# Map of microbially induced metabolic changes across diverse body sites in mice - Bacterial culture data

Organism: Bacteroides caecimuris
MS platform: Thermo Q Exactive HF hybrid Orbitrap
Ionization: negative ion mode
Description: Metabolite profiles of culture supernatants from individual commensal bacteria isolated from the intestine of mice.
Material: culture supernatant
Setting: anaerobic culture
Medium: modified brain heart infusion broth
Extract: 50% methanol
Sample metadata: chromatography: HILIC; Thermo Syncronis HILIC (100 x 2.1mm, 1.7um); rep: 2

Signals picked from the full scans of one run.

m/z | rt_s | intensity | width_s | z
185.949 | 243 | 2.4e4 | 23 | -
219.076 | 243 | 2.2e4 | 6 | -
213.888 | 243 | 1.7e4 | 9 | -
285.063 | 243 | 1.3e4 | 8 | -
249.807 | 243 | 6.5e4 | 4 | -
387.164 | 243 | 5.1e4 | 8 | 1
257.113 | 243 | 3.8e4 | 6 | -
183.040 | 243 | 3.1e4 | 6 | -
250.090 | 243 | 1.3e4 | 8 | -
201.801 | 244 | 6.3e4 | 20 | -
292.093 | 244 | 1.4e4 | 5 | -
114.978 | 244 | 1.4e4 | 7 | -
314.134 | 244 | 1.3e4 | 7 | -
89.008 | 245 | 5.1e4 | 17 | -
227.103 | 245 | 9.8e4 | 6 | 1
107.025 | 245 | 3.7e4 | 9 | -
289.742 | 245 | 1.9e4 | 16 | -
155.951 | 246 | 8.1e4 | 12 | -
258.953 | 246 | 3.7e4 | 9 | -
173.962 | 246 | 3.5e4 | 18 | -
226.799 | 246 | 3.4e4 | 7 | -
153.868 | 246 | 3.3e4 | 7 | -
257.818 | 246 | 2.9e4 | 16 | -
228.798 | 246 | 2.9e4 | 6 | -
323.087 | 246 | 2.5e4 | 5 | -
304.959 | 246 | 2.4e4 | 7 | -
152.959 | 246 | 2.3e4 | 7 | -
97.931 | 246 | 2.2e4 | 16 | -
121.971 | 246 | 2.2e4 | 4 | -
330.025 | 246 | 2.2e4 | 4 | -
308.043 | 246 | 2.0e4 | 5 | -
242.990 | 246 | 2.0e4 | 10 | -
343.113 | 246 | 1.6e4 | 4 | -
315.951 | 246 | 1.4e4 | 5 | -
157.050 | 246 | 1.3e4 | 8 | -
132.867 | 247 | 9.1e4 | 7 | -
172.961 | 247 | 8.0e4 | 7 | -
301.936 | 247 | 7.7e4 | 6 | -
117.928 | 247 | 7.7e4 | 104 | -
100.926 | 247 | 5.9e4 | 17 | -
135.894 | 247 | 5.0e4 | 9 | -
268.969 | 247 | 4.9e4 | 5 | -
333.998 | 247 | 3.7e4 | 18 | 1
134.865 | 247 | 3.6e4 | 8 | -
145.931 | 247 | 3.0e4 | 12 | -
215.928 | 247 | 2.9e4 | 5 | -
132.900 | 247 | 2.6e4 | 9 | -
155.865 | 247 | 2.2e4 | 7 | -
118.926 | 247 | 2.0e4 | 88 | -
233.902 | 247 | 2.0e4 | 5 | -
150.980 | 247 | 1.8e4 | 8 | -
188.056 | 247 | 1.7e4 | 9 | -
101.924 | 247 | 1.6e4 | 10 | -
170.938 | 247 | 1.5e4 | 5 | -
176.925 | 247 | 1.5e4 | 8 | -
380.712 | 247 | 1.5e4 | 7 | -
320.982 | 247 | 1.3e4 | 7 | -
277.841 | 247 | 1.2e5 | 6 | -
275.844 | 247 | 1.2e5 | 6 | -
212.038 | 247 | 8.7e4 | 5 | -
260.933 | 247 | 8.5e4 | 8 | -
241.972 | 247 | 8.1e4 | 16 | -
226.801 | 247 | 6.8e4 | 11 | -
226.829 | 247 | 6.4e4 | 7 | -
400.108 | 247 | 5.9e4 | 9 | 1
330.938 | 247 | 5.3e4 | 5 | -
134.864 | 247 | 4.9e4 | 8 | -
161.008 | 247 | 4.0e4 | 7 | -
470.212 | 247 | 3.6e4 | 5 | 1
201.087 | 247 | 3.6e4 | 14 | -
222.001 | 247 | 3.5e4 | 8 | -
279.838 | 247 | 3.0e4 | 6 | -
282.915 | 247 | 2.7e4 | 5 | -
118.924 | 247 | 2.6e4 | 29 | -
390.178 | 247 | 2.5e4 | 9 | -
199.977 | 247 | 2.5e4 | 13 | -
212.055 | 247 | 2.3e4 | 5 | -
357.092 | 247 | 2.1e4 | 5 | -
303.919 | 247 | 2.0e4 | 14 | -
390.869 | 247 | 2.0e4 | 70 | -
309.173 | 247 | 1.7e4 | 7 | -
256.908 | 247 | 1.7e4 | 9 | -
439.254 | 247 | 1.4e4 | 6 | -
439.218 | 247 | 1.4e4 | 10 | -
359.072 | 247 | 1.4e4 | 7 | -
250.904 | 247 | 1.4e4 | 7 | -
351.706 | 247 | 1.3e4 | 6 | -
198.022 | 248 | 4.4e4 | 5 | -
168.066 | 248 | 3.0e4 | 6 | -
82.954 | 248 | 2.7e4 | 3 | -
195.968 | 248 | 2.6e4 | 10 | -
198.964 | 248 | 2.3e4 | 9 | -
174.958 | 248 | 2.0e4 | 8 | -
306.967 | 248 | 1.9e4 | 5 | -
222.076 | 249 | 7.7e4 | 5 | 1
89.008 | 249 | 3.0e4 | 5 | -
287.745 | 249 | 1.8e4 | 14 | -
255.821 | 249 | 2.9e4 | 11 | -
328.929 | 249 | 1.8e4 | 8 | -
228.020 | 249 | 1.4e4 | 9 | -
82.954 | 250 | 1.2e5 | 8 | -
84.951 | 250 | 3.1e4 | 7 | -
197.092 | 250 | 2.9e4 | 6 | -
293.178 | 250 | 2.4e4 | 7 | -
127.003 | 250 | 2.1e4 | 10 | -
339.896 | 250 | 1.7e4 | 15 | -
266.825 | 250 | 1.3e4 | 5 | -
249.807 | 251 | 4.5e4 | 14 | -
213.087 | 251 | 4.0e4 | 5 | -
193.815 | 251 | 3.2e4 | 20 | -
341.893 | 251 | 1.6e4 | 16 | -
215.103 | 251 | 1.4e4 | 9 | -
299.114 | 251 | 2.6e4 | 7 | -
298.850 | 251 | 2.5e4 | 9 | -
327.082 | 251 | 2.1e4 | 6 | -
265.147 | 252 | 4.7e4 | 7 | 1
314.113 | 252 | 4.3e4 | 5 | -
328.186 | 252 | 3.8e4 | 6 | -
301.066 | 252 | 3.7e4 | 6 | -
412.171 | 252 | 3.6e4 | 8 | -
323.048 | 252 | 2.3e4 | 6 | -
273.910 | 252 | 1.5e4 | 10 | -
191.049 | 253 | 9.8e4 | 5 | 1
148.043 | 253 | 6.8e4 | 5 | -
214.934 | 253 | 3.1e4 | 13 | -
159.896 | 253 | 2.9e4 | 12 | -
253.043 | 253 | 2.9e4 | 8 | -
300.847 | 253 | 1.7e4 | 11 | -
225.913 | 253 | 1.3e4 | 18 | -
365.118 | 253 | 3.9e4 | 7 | 1
141.066 | 253 | 3.4e4 | 7 | -
182.873 | 253 | 3.3e4 | 11 | -
206.048 | 253 | 2.5e4 | 5 | -
201.051 | 253 | 2.0e4 | 6 | -
121.913 | 253 | 1.8e4 | 12 | -
200.880 | 253 | 1.5e4 | 6 | -
201.926 | 253 | 1.4e4 | 10 | -
97.968 | 253 | 1.4e4 | 8 | -
158.900 | 254 | 7.5e4 | 10 | -
206.854 | 254 | 3.6e4 | 6 | -
155.906 | 254 | 3.1e4 | 12 | -
197.066 | 254 | 2.8e4 | 11 | -
229.860 | 254 | 2.8e4 | 5 | -
203.905 | 254 | 2.4e4 | 9 | -
290.862 | 254 | 2.3e4 | 8 | -
274.857 | 254 | 1.9e4 | 4 | -
258.923 | 254 | 1.8e4 | 14 | -
351.092 | 254 | 1.7e4 | 9 | -
321.856 | 254 | 1.7e4 | 8 | -
159.899 | 254 | 1.6e4 | 11 | -
285.839 | 254 | 1.5e4 | 5 | -
179.879 | 254 | 1.4e4 | 8 | -
185.844 | 254 | 1.4e4 | 8 | -
236.894 | 254 | 1.3e4 | 10 | -
183.885 | 254 | 1.3e4 | 8 | -
388.186 | 255 | 5.0e4 | 7 | 1
176.874 | 255 | 2.6e4 | 12 | -
301.103 | 255 | 2.6e4 | 6 | -
183.847 | 255 | 2.5e4 | 8 | -
262.833 | 255 | 2.3e4 | 5 | -
291.097 | 255 | 2.0e4 | 6 | -
343.081 | 255 | 1.9e4 | 11 | -
242.854 | 255 | 1.7e4 | 12 | -
313.868 | 255 | 1.6e4 | 6 | -
399.169 | 255 | 1.6e4 | 6 | -
245.817 | 255 | 1.6e4 | 5 | -
222.810 | 255 | 4.9e4 | 6 | -
287.087 | 255 | 4.6e4 | 6 | -
151.060 | 255 | 4.5e4 | 12 | -
208.060 | 255 | 4.0e4 | 8 | -
213.123 | 255 | 2.7e4 | 8 | -
376.163 | 255 | 2.4e4 | 10 | -
113.024 | 256 | 8.6e4 | 17 | -
148.062 | 256 | 8.3e4 | 6 | -
131.034 | 256 | 3.3e4 | 16 | -
88.040 | 257 | 7.9e4 | 5 | 1
217.029 | 257 | 6.3e4 | 18 | -
131.046 | 257 | 3.3e4 | 7 | -
185.949 | 257 | 2.8e4 | 10 | -
310.139 | 257 | 1.9e4 | 7 | -
267.856 | 258 | 2.4e4 | 10 | -
89.008 | 258 | 2.4e4 | 3 | -
59.013 | 258 | 2.1e4 | 12 | -
139.039 | 258 | 2.0e4 | 5 | -
425.202 | 258 | 2.0e4 | 10 | -
183.029 | 258 | 1.4e4 | 5 | -
168.989 | 258 | 4.0e4 | 3 | -
269.853 | 258 | 1.6e4 | 9 | -
129.016 | 259 | 4.2e4 | 27 | -
61.988 | 260 | 1.2e5 | 36 | -
382.099 | 260 | 7.2e4 | 6 | 1
341.189 | 260 | 4.4e4 | 10 | -
185.949 | 260 | 3.8e4 | 9 | -
214.071 | 260 | 3.4e4 | 6 | -
461.107 | 260 | 3.1e4 | 6 | -
202.071 | 260 | 2.4e4 | 6 | -
283.129 | 260 | 1.6e4 | 7 | -
198.087 | 260 | 4.2e4 | 8 | -
313.091 | 260 | 4.1e4 | 6 | -
421.031 | 260 | 2.3e4 | 5 | -
